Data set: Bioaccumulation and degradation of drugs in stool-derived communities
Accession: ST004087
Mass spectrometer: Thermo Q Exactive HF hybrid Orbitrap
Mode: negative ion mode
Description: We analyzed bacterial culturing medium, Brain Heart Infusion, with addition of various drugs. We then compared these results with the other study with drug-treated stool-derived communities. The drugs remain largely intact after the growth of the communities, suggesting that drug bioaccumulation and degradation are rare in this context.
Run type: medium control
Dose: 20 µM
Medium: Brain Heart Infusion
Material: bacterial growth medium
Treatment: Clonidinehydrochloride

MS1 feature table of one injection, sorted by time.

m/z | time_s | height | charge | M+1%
163.040 | 32 | 5.1e5 | - | -
244.098 | 32 | 4.8e5 | - | -
259.192 | 32 | 4.0e5 | - | -
391.034 | 32 | 3.8e5 | - | -
143.034 | 32 | 3.5e5 | - | -
253.002 | 32 | 3.4e5 | - | -
178.051 | 32 | 3.2e5 | - | -
435.032 | 32 | 2.9e5 | - | -
119.975 | 32 | 2.3e5 | - | -
396.214 | 32 | 2.1e5 | - | -
194.046 | 32 | 2.0e5 | - | -
388.224 | 32 | 2.0e5 | - | -
254.103 | 32 | 2.0e5 | - | -
267.135 | 32 | 1.8e5 | - | -
213.994 | 32 | 1.7e5 | - | -
272.114 | 32 | 1.5e5 | - | -
199.097 | 32 | 1.4e5 | - | -
215.092 | 32 | 1.3e5 | - | -
139.003 | 33 | 8.4e5 | - | -
225.124 | 33 | 8.4e5 | 1 | 13
110.024 | 33 | 5.5e5 | - | -
255.172 | 33 | 5.3e5 | 1 | 15
230.082 | 33 | 4.4e5 | - | -
177.040 | 33 | 4.3e5 | - | -
93.034 | 33 | 4.2e5 | - | -
214.072 | 33 | 3.9e5 | - | -
152.035 | 33 | 3.9e5 | - | -
269.114 | 33 | 2.8e5 | - | -
232.101 | 33 | 2.5e5 | - | -
297.146 | 33 | 2.2e5 | - | -
97.065 | 33 | 2.1e5 | - | -
157.067 | 33 | 1.9e5 | - | -
179.071 | 33 | 1.8e5 | - | -
302.140 | 33 | 1.8e5 | - | -
114.092 | 33 | 1.7e5 | - | -
464.163 | 33 | 1.7e5 | - | -
123.056 | 33 | 1.6e5 | - | -
242.103 | 33 | 1.5e5 | - | -
385.123 | 33 | 1.5e5 | - | -
203.073 | 33 | 1.4e5 | - | -
263.113 | 33 | 1.2e5 | - | -
238.108 | 33 | 1.4e6 | 1 | 17
512.148 | 33 | 5.8e5 | - | -
224.093 | 33 | 5.1e5 | - | -
283.130 | 33 | 4.8e5 | - | -
230.996 | 33 | 4.0e5 | - | -
253.119 | 33 | 2.7e5 | - | -
299.919 | 33 | 2.5e5 | - | -
182.045 | 33 | 2.2e5 | - | -
241.156 | 33 | 2.2e5 | - | -
223.109 | 33 | 1.9e5 | - | -
272.000 | 33 | 1.7e5 | - | -
203.129 | 33 | 1.7e5 | - | -
466.160 | 33 | 1.6e5 | - | -
369.107 | 33 | 1.4e5 | - | -
196.098 | 33 | 1.4e5 | - | -
230.140 | 33 | 1.4e5 | - | -
327.006 | 33 | 1.4e5 | - | -
99.044 | 33 | 1.3e5 | - | -
184.097 | 33 | 1.3e5 | - | -
188.897 | 33 | 4.1e5 | - | -
329.234 | 33 | 3.1e5 | - | -
292.119 | 33 | 2.4e5 | - | -
299.198 | 33 | 2.1e5 | - | -
190.894 | 33 | 2.0e5 | - | -
202.929 | 33 | 1.8e5 | - | -
188.986 | 33 | 1.5e5 | - | -
290.104 | 33 | 1.5e5 | - | -
369.144 | 33 | 1.5e5 | - | -
319.166 | 33 | 1.3e5 | - | -
92.006 | 33 | 1.2e5 | - | -
271.130 | 34 | 9.5e5 | 1 | 16
271.167 | 34 | 8.7e5 | 1 | 16
126.019 | 34 | 8.4e5 | - | -
228.124 | 34 | 8.1e5 | 1 | 13
242.013 | 34 | 7.8e5 | - | -
330.135 | 34 | 7.0e5 | - | -
173.081 | 34 | 6.6e5 | - | -
166.050 | 34 | 3.9e5 | - | -
355.128 | 34 | 3.8e5 | - | -
71.013 | 34 | 3.5e5 | - | -
309.146 | 34 | 3.3e5 | - | -
174.059 | 34 | 3.3e5 | - | -
317.172 | 34 | 2.9e5 | - | -
340.224 | 34 | 2.8e5 | - | -
164.986 | 34 | 2.5e5 | - | -
143.071 | 34 | 2.5e5 | - | -
252.948 | 34 | 2.2e5 | - | -
385.160 | 34 | 2.0e5 | - | -
139.006 | 34 | 1.8e5 | - | -
245.093 | 34 | 1.5e5 | - | -
278.140 | 34 | 1.5e5 | - | -
94.029 | 34 | 1.5e5 | - | -
352.188 | 34 | 1.5e5 | - | -
278.103 | 34 | 1.4e5 | - | -
211.108 | 34 | 1.4e5 | - | -
239.104 | 34 | 1.3e5 | - | -
95.024 | 34 | 8.7e5 | - | -
285.182 | 34 | 7.8e5 | 1 | 18
153.030 | 34 | 7.0e5 | - | -
250.109 | 34 | 5.6e5 | - | -
421.187 | 34 | 2.7e5 | - | -
249.008 | 34 | 2.1e5 | - | -
257.984 | 34 | 2.1e5 | - | -
322.177 | 34 | 1.9e5 | - | -
309.125 | 34 | 1.9e5 | - | -
341.112 | 34 | 1.9e5 | - | -
437.291 | 34 | 1.7e5 | - | -
109.040 | 34 | 1.7e5 | - | -
274.109 | 34 | 1.5e5 | - | -
258.098 | 34 | 1.5e5 | - | -
224.056 | 34 | 1.3e5 | - | -
220.081 | 34 | 1.3e5 | - | -
182.082 | 34 | 1.3e5 | - | -
172.991 | 34 | 1.2e5 | - | -
167.034 | 35 | 7.5e5 | - | -
182.009 | 35 | 6.2e5 | - | -
216.980 | 35 | 5.3e5 | - | -
275.140 | 35 | 3.7e5 | - | -
185.042 | 35 | 3.7e5 | - | -
143.051 | 35 | 2.2e5 | - | -
321.147 | 35 | 1.7e5 | - | -
289.156 | 35 | 1.7e5 | - | -
205.073 | 35 | 4.1e5 | - | -
329.172 | 35 | 1.5e5 | - | -
159.066 | 35 | 5.9e5 | - | -
249.153 | 35 | 3.9e5 | - | -
273.088 | 35 | 3.4e5 | - | -
274.093 | 35 | 2.3e5 | - | -
333.028 | 35 | 2.2e5 | - | -
184.043 | 35 | 1.7e5 | - | -
197.022 | 35 | 1.4e5 | - | -
179.046 | 35 | 1.4e5 | - | -
260.970 | 36 | 9.9e5 | - | -
229.033 | 36 | 8.0e5 | - | -
323.098 | 36 | 7.1e5 | - | -
279.109 | 36 | 3.0e5 | - | -
207.051 | 36 | 2.8e5 | - | -
199.072 | 36 | 2.7e5 | - | -
377.018 | 36 | 2.6e5 | - | -
128.071 | 36 | 2.3e5 | - | -
199.978 | 36 | 2.0e5 | - | -
250.942 | 36 | 1.9e5 | - | -
345.080 | 36 | 1.6e5 | - | -
301.091 | 36 | 1.5e5 | - | -
289.974 | 36 | 1.5e5 | - | -
382.199 | 36 | 1.4e6 | 1 | 23
186.023 | 36 | 1.4e6 | 1 | 7
255.129 | 36 | 1.4e6 | - | -
142.032 | 36 | 1.2e6 | - | -
220.098 | 36 | 7.9e5 | - | -
257.114 | 36 | 7.1e5 | - | -
180.981 | 36 | 4.6e5 | - | -
244.029 | 36 | 2.7e5 | - | -
301.974 | 36 | 2.4e5 | - | -
123.019 | 36 | 2.1e5 | - | -
297.082 | 36 | 1.3e5 | - | -
421.162 | 36 | 1.3e5 | - | -
485.277 | 36 | 1.2e5 | - | -
78.985 | 37 | 4.5e5 | - | -
171.027 | 37 | 3.9e5 | - | -
295.085 | 37 | 3.8e5 | - | -
198.077 | 37 | 3.3e5 | - | -
202.072 | 37 | 2.8e5 | - | -
204.070 | 37 | 2.7e5 | - | -
212.038 | 37 | 2.6e5 | - | -
358.166 | 37 | 2.3e5 | - | -
108.045 | 37 | 2.2e5 | - | -
241.029 | 37 | 2.1e5 | - | -
339.156 | 37 | 2.1e5 | - | -
334.151 | 37 | 1.8e5 | - | -
303.138 | 37 | 1.7e5 | - | -
305.151 | 37 | 1.6e5 | - | -
295.130 | 37 | 1.6e5 | - | -
209.082 | 37 | 1.5e5 | - | -
220.061 | 37 | 1.4e5 | - | -
291.135 | 37 | 1.3e5 | - | -
233.049 | 37 | 1.2e5 | - | -
257.151 | 37 | 1.4e6 | 1 | 12
305.115 | 37 | 1.1e6 | 1 | 21
228.034 | 37 | 5.9e5 | - | -
202.965 | 37 | 5.3e5 | - | -
303.156 | 37 | 4.2e5 | - | -
206.997 | 37 | 3.9e5 | - | -
283.166 | 37 | 2.5e5 | - | -
185.962 | 37 | 2.4e5 | - | -
245.096 | 37 | 2.2e5 | - | -
331.178 | 37 | 2.0e5 | - | -
286.091 | 37 | 2.0e5 | - | -
227.104 | 37 | 1.9e5 | - | -
216.124 | 37 | 1.8e5 | - | -
345.203 | 37 | 1.6e5 | - | -
175.097 | 37 | 1.4e5 | - | -
125.024 | 38 | 4.4e5 | - | -
451.293 | 38 | 2.8e5 | - | -
240.085 | 38 | 2.7e5 | - | -
180.030 | 38 | 2.1e5 | - | -
140.071 | 38 | 1.7e5 | - | -
288.109 | 38 | 2.7e5 | - | -
318.028 | 38 | 2.2e5 | - | -
264.019 | 38 | 2.2e5 | - | -
286.141 | 38 | 1.6e5 | - | -
236.830 | 38 | 1.4e5 | - | -
139.051 | 38 | 8.7e5 | 1 | 7
178.965 | 38 | 3.1e5 | - | -
257.075 | 38 | 2.5e5 | - | -
141.867 | 38 | 2.3e5 | - | -
371.144 | 38 | 1.6e5 | - | -
445.194 | 38 | 1.3e5 | - | -
189.858 | 39 | 1.3e6 | - | -
144.045 | 39 | 8.7e5 | - | -
334.162 | 39 | 4.2e5 | - | -
349.137 | 39 | 2.2e5 | - | -
139.039 | 39 | 1.7e5 | - | -
143.864 | 39 | 1.5e5 | - | -
320.146 | 39 | 1.1e6 | - | -
263.850 | 39 | 3.5e5 | - | -
235.093 | 39 | 3.1e5 | - | -
352.009 | 39 | 2.3e5 | - | -
129.975 | 39 | 1.5e5 | - | -
265.847 | 39 | 1.5e5 | - | -
145.050 | 40 | 9.8e5 | - | -
167.931 | 40 | 2.1e5 | - | -
334.126 | 40 | 1.6e5 | - | -
322.104 | 40 | 1.5e5 | - | -
131.034 | 40 | 1.2e6 | - | -
195.935 | 40 | 4.8e5 | - | -
306.131 | 40 | 4.8e5 | - | -
255.822 | 40 | 2.6e5 | - | -
103.919 | 40 | 2.5e5 | - | -
191.855 | 40 | 2.3e5 | - | -
404.105 | 40 | 1.4e5 | - | -
248.922 | 41 | 9.4e5 | - | -
168.886 | 41 | 9.1e5 | - | -
290.869 | 41 | 7.0e5 | - | -
207.918 | 41 | 5.8e5 | - | -
366.152 | 41 | 3.4e5 | - | -
213.916 | 41 | 2.9e5 | - | -
257.819 | 41 | 2.1e5 | - | -
141.055 | 41 | 1.9e5 | - | -
163.928 | 41 | 1.6e5 | - | -
112.971 | 41 | 1.5e5 | - | -
185.865 | 41 | 1.4e5 | - | -
337.957 | 41 | 1.3e5 | - | -
111.957 | 41 | 1.3e5 | - | -
231.943 | 41 | 1.2e5 | - | -
239.904 | 41 | 1.1e6 | - | -
114.055 | 41 | 9.8e5 | 1 | 6
224.909 | 41 | 6.2e5 | - | -
102.985 | 41 | 5.4e5 | - | -
264.088 | 41 | 4.9e5 | 1 | 18
186.897 | 41 | 3.4e5 | - | -
292.896 | 41 | 3.1e5 | - | -
245.895 | 41 | 2.9e5 | - | -
240.902 | 41 | 2.7e5 | - | -
184.007 | 41 | 2.5e5 | - | -
60.474 | 41 | 1.7e5 | - | -
60.475 | 41 | 1.5e5 | - | -
208.856 | 41 | 1.4e5 | - | -
149.027 | 41 | 9.0e5 | - | -
212.884 | 41 | 5.6e5 | - | -
320.110 | 41 | 4.1e5 | - | -
122.893 | 41 | 3.3e5 | - | -
121.076 | 41 | 2.8e5 | - | -
195.953 | 41 | 2.7e5 | - | -
388.136 | 41 | 2.5e5 | - | -
308.966 | 41 | 1.8e5 | - | -
149.912 | 41 | 1.6e5 | - | -
315.099 | 41 | 1.4e5 | - | -
368.219 | 41 | 1.4e5 | - | -
368.146 | 41 | 1.3e5 | - | -
140.017 | 41 | 1.3e5 | - | -
124.890 | 41 | 1.2e5 | - | -
419.215 | 41 | 1.2e5 | - | -
321.002 | 41 | 1.2e5 | - | -
230.103 | 42 | 1.4e6 | 1 | 11
124.040 | 42 | 1.3e6 | 1 | 7
239.067 | 42 | 1.1e6 | 1 | 12
337.993 | 42 | 4.8e5 | - | -
170.884 | 42 | 3.1e5 | - | -
272.093 | 42 | 2.9e5 | - | -
162.939 | 42 | 2.4e5 | - | -
293.097 | 42 | 1.8e5 | - | -
352.118 | 42 | 1.5e5 | - | -
193.910 | 42 | 1.2e5 | - | -
221.077 | 42 | 4.5e5 | - | -
232.028 | 42 | 3.4e5 | - | -
153.019 | 42 | 2.9e5 | - | -
278.068 | 42 | 2.5e5 | - | -
351.918 | 42 | 2.3e5 | - | -
126.055 | 42 | 2.2e5 | - | -
195.086 | 42 | 1.6e5 | - | -
590.247 | 42 | 1.5e5 | - | -
304.013 | 42 | 1.2e5 | - | -
265.104 | 43 | 7.6e5 | - | -
190.050 | 43 | 5.6e5 | - | -
269.078 | 43 | 3.2e5 | - | -
349.116 | 43 | 2.2e5 | - | -
63.992 | 43 | 1.7e5 | - | -
385.993 | 43 | 1.6e5 | - | -
101.023 | 43 | 7.3e5 | - | -
128.017 | 43 | 6.8e5 | - | -
175.061 | 43 | 6.1e5 | - | -
168.041 | 43 | 4.5e5 | - | -
411.131 | 43 | 3.7e5 | 1 | 28
290.009 | 43 | 2.1e5 | - | -
227.140 | 43 | 1.9e5 | - | -
102.055 | 43 | 1.7e5 | - | -
243.060 | 43 | 1.5e5 | - | -
207.062 | 43 | 1.4e5 | - | -
100.076 | 43 | 1.3e5 | - | -
187.042 | 44 | 1.2e6 | - | -
188.949 | 44 | 1.1e6 | - | -
375.189 | 44 | 5.9e5 | 1 | 20
186.045 | 44 | 3.1e5 | - | -
232.975 | 44 | 2.4e5 | - | -
405.199 | 44 | 2.3e5 | - | -
171.946 | 44 | 2.2e5 | - | -
343.126 | 44 | 2.1e5 | - | -
394.141 | 44 | 2.0e5 | - | -
256.065 | 44 | 1.8e5 | - | -
362.157 | 44 | 1.7e5 | - | -
289.121 | 44 | 1.6e5 | - | -
111.008 | 44 | 1.6e5 | - | -
349.902 | 44 | 1.5e5 | - | -
360.141 | 44 | 1.4e5 | - | -
431.215 | 44 | 1.2e5 | - | -
157.011 | 44 | 4.8e5 | - | -
320.074 | 44 | 2.8e5 | - | -
144.959 | 44 | 2.5e5 | - | -
112.040 | 44 | 2.3e5 | - | -
179.001 | 44 | 2.1e5 | - | -
255.062 | 44 | 1.9e5 | - | -
306.094 | 44 | 1.7e5 | - | -
322.883 | 44 | 1.4e5 | - | -
417.199 | 44 | 1.3e5 | - | -
218.013 | 44 | 9.5e5 | - | -
216.056 | 44 | 4.8e5 | - | -
209.066 | 44 | 4.0e5 | - | -
184.097 | 44 | 3.9e5 | - | -
292.115 | 44 | 3.0e5 | - | -
190.017 | 44 | 2.8e5 | - | -
280.130 | 44 | 1.8e5 | - | -
99.008 | 44 | 1.6e5 | - | -
305.216 | 44 | 1.6e5 | - | -
528.254 | 44 | 1.4e5 | - | -
125.035 | 45 | 5.2e5 | - | -
162.838 | 45 | 2.8e5 | - | -
268.060 | 45 | 2.5e5 | - | -
254.013 | 45 | 1.4e5 | - | -
297.145 | 45 | 1.3e5 | - | -
242.093 | 45 | 1.3e5 | - | -
197.093 | 45 | 1.3e5 | - | -
94.994 | 45 | 1.2e6 | - | -
250.072 | 45 | 6.6e5 | 1 | 13
175.097 | 45 | 4.2e5 | - | -
152.035 | 45 | 3.5e5 | - | -
286.120 | 45 | 3.4e5 | - | -
249.098 | 45 | 2.8e5 | - | -
332.125 | 45 | 2.7e5 | - | -
277.184 | 45 | 2.2e5 | - | -
170.045 | 45 | 2.2e5 | - | -
342.172 | 45 | 2.0e5 | - | -
317.078 | 45 | 1.5e5 | - | -
385.188 | 45 | 1.4e5 | - | -
83.013 | 45 | 1.2e5 | - | -
199.108 | 45 | 1.2e5 | - | -
174.040 | 45 | 1.2e5 | - | -
246.067 | 46 | 7.2e5 | - | -
245.093 | 46 | 5.9e5 | - | -
71.013 | 46 | 4.9e5 | - | -
155.011 | 46 | 4.5e5 | - | -
527.252 | 46 | 4.4e5 | - | -
290.034 | 46 | 4.4e5 | - | -
243.099 | 46 | 3.3e5 | - | -
147.026 | 46 | 3.3e5 | - | -
269.151 | 46 | 2.7e5 | - | -
291.200 | 46 | 2.6e5 | - | -
160.841 | 46 | 2.6e5 | - | -
289.141 | 46 | 2.0e5 | - | -
157.008 | 46 | 1.4e5 | - | -
335.034 | 46 | 1.2e5 | - | -
335.974 | 46 | 1.2e5 | - | -
250.108 | 46 | 8.9e5 | - | -
303.125 | 46 | 4.5e5 | - | -
386.198 | 46 | 1.8e5 | - | -
91.054 | 46 | 1.8e5 | - | -
253.002 | 46 | 1.1e6 | - | -
87.044 | 46 | 7.8e5 | - | -
411.103 | 46 | 4.0e5 | - | -
216.930 | 46 | 3.5e5 | - | -
303.083 | 46 | 2.6e5 | - | -
337.107 | 46 | 1.4e5 | - | -
434.198 | 46 | 1.3e5 | - | -
217.091 | 47 | 1.8e5 | - | -
221.012 | 47 | 1.4e5 | - | -
213.124 | 47 | 1.4e5 | - | -
348.170 | 47 | 1.4e5 | - | -
201.088 | 47 | 6.1e5 | - | -
283.007 | 47 | 3.7e5 | - | -
